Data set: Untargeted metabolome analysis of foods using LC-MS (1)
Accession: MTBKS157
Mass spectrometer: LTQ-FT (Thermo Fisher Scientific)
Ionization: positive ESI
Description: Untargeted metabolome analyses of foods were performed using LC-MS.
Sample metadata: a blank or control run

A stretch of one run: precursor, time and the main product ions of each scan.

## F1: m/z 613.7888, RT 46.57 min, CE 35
mass/charge;Height
575.202;100
499.349;56
595.574;51
596.423;44
457.029;39
577.220;39
585.136;37
498.440;37
427.288;30
357.076;29
567.405;28
456.351;27
437.232;22
586.926;22
598.973;20
476.340;10

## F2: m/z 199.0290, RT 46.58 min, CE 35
mass/charge;Height
157.976;100
181.027;35
111.052;13
121.051;10
94.986;9
97.006;8
80.911;8
107.058;7
82.973;6
114.151;5
99.895;5
139.123;5

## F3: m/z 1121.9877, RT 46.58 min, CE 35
mass/charge;Height
990.076;100
878.040;38
890.074;28
991.123;17
778.046;11
879.018;10
970.086;7
542.212;5
1103.552;5

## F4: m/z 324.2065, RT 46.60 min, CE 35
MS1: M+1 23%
mass/charge;Height
268.139;100

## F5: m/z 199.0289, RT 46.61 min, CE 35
mass/charge;Height
158.012;100
180.990;25
82.888;18
96.930;14
120.988;13
111.049;11
114.076;11
124.902;8
156.126;6
81.035;6
107.085;6
79.022;4
98.012;4

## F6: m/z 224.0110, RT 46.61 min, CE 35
mass/charge;Height
182.969;100
207.160;35
206.252;15
193.119;6
207.899;6

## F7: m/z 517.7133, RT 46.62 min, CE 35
mass/charge;Height
433.294;100
444.321;87
499.136;83
349.997;38

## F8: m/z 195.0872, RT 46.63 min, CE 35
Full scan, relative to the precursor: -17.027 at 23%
mass/charge;Height
137.921;100
177.062;7
132.864;6
153.943;5
151.132;4

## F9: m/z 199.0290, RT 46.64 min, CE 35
mass/charge;Height
157.970;100
97.030;20
181.132;17
110.863;8
106.958;8
80.975;8
82.870;7
120.941;7
128.092;6
163.024;5
139.097;5
69.034;4

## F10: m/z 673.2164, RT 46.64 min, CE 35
mass/charge;Height
629.287;100
208.163;68
627.939;53
656.037;35
504.985;25
556.232;23
573.693;22

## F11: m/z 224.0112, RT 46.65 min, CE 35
mass/charge;Height
182.915;100
207.114;33
177.952;8
172.207;6
196.086;5

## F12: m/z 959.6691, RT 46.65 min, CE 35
mass/charge;Height
844.868;100
888.833;62
929.716;41
914.627;39
942.089;35

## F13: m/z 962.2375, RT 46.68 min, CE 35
mass/charge;Height
944.161;100
884.342;46
872.331;40
846.462;32
929.634;12

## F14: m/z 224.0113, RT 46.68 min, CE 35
mass/charge;Height
182.917;100
207.070;37

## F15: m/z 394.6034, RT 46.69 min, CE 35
mass/charge;Height
376.429;100
352.807;61
351.225;53
292.938;50
253.125;47
385.095;42
289.095;33
367.678;31
344.830;27
349.409;22
269.211;14
335.295;13

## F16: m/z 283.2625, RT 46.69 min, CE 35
mass/charge;Height
265.234;100
247.262;38
165.056;20
96.988;7
168.953;6
109.040;6
213.215;6
240.744;6
141.066;6
239.152;6
185.131;4

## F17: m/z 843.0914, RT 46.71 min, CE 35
mass/charge;Height
737.413;100
796.820;62
543.296;48
238.842;37
824.679;32
273.257;26

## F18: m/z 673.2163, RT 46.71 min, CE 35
mass/charge;Height
636.226;100
655.828;75
653.127;62
643.188;43
668.096;24
372.655;24
492.934;20
364.867;19
580.252;6

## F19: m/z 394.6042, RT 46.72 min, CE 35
mass/charge;Height
376.178;100
377.009;65
336.178;45
162.958;27
352.057;22
339.233;14
352.871;14
292.966;13
340.268;12
139.158;12
321.268;12
299.936;11
295.190;11
363.114;11
150.027;10
350.001;10
172.828;10
327.140;9
371.816;9
201.220;7
354.137;7
356.837;7
316.993;6
219.164;5
235.268;4

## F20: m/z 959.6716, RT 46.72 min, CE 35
mass/charge;Height
900.889;100
670.209;70
607.300;70
300.123;61
941.182;57
717.437;46

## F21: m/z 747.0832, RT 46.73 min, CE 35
mass/charge;Height
632.262;100
505.857;87
729.327;58
674.555;33
649.633;31

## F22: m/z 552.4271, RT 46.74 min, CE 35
mass/charge;Height
533.513;100
535.638;45
502.810;38
525.172;26

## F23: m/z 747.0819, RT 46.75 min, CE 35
mass/charge;Height
607.794;100
559.158;96
428.851;95
337.111;79
703.316;18

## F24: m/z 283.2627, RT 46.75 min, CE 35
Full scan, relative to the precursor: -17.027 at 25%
mass/charge;Height
265.210;100
247.161;39
241.759;12
239.126;8
237.022;6
179.215;5
222.879;5
151.082;4
121.031;4
96.916;4

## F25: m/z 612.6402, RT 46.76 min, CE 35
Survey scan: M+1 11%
mass/charge;Height
603.982;100
564.039;70
521.963;50
594.122;41
401.114;36
526.120;32
273.317;20
252.244;19
577.152;11
595.137;10

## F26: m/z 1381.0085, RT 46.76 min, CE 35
mass/charge;Height
1323.536;100
513.767;23

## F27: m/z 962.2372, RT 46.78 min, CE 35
mass/charge;Height
929.281;100
916.076;53
421.698;49
943.809;35
846.544;31
692.071;23
884.806;14
913.593;9

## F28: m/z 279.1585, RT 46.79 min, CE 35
mass/charge;Height
204.793;100
148.911;9
243.185;8
230.101;6
222.971;4
236.992;4

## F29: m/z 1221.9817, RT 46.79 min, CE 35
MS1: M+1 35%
mass/charge;Height
1090.081;100
889.970;33
978.145;30
878.315;22
877.714;20
989.981;17
1091.299;13
897.414;9
1153.693;6
978.912;5

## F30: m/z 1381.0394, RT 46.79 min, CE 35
mass/charge;Height
1284.438;100
1142.436;92
1271.853;51

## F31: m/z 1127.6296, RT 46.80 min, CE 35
mass/charge;Height
855.458;100
936.787;92
1101.297;77
614.880;56

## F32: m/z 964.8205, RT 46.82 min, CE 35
mass/charge;Height
949.021;100
919.956;65
899.114;65

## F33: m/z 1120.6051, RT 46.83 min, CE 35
mass/charge;Height
301.416;100
770.108;55
355.324;46

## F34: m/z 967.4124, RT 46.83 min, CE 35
mass/charge;Height
855.118;100
807.750;96
394.127;51

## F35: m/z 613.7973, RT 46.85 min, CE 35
mass/charge;Height
549.974;100
595.190;78
582.386;47
323.306;32
589.828;25
333.909;16
391.341;10

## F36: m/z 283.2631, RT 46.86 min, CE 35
mass/charge;Height
265.217;100
247.237;19
241.168;18
199.254;8
123.054;6
213.155;6
135.063;5
121.154;4
236.918;4
183.103;4

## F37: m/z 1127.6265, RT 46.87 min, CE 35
mass/charge;Height
1109.389;100
986.028;46
964.658;14

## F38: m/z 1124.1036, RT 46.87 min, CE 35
mass/charge;Height
880.077;100

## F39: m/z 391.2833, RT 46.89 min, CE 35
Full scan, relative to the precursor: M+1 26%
mass/charge;Height
148.981;100
280.112;60
279.277;44
167.026;29
149.963;28
368.724;7
374.842;7
346.379;7
261.968;6
372.178;5
356.280;5
350.310;5
189.196;5

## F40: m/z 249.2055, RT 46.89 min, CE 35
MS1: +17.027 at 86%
mass/charge;Height
172.955;100
114.899;45
231.192;19
116.890;11
191.188;7
232.082;7
114.137;6
174.902;5
179.117;5
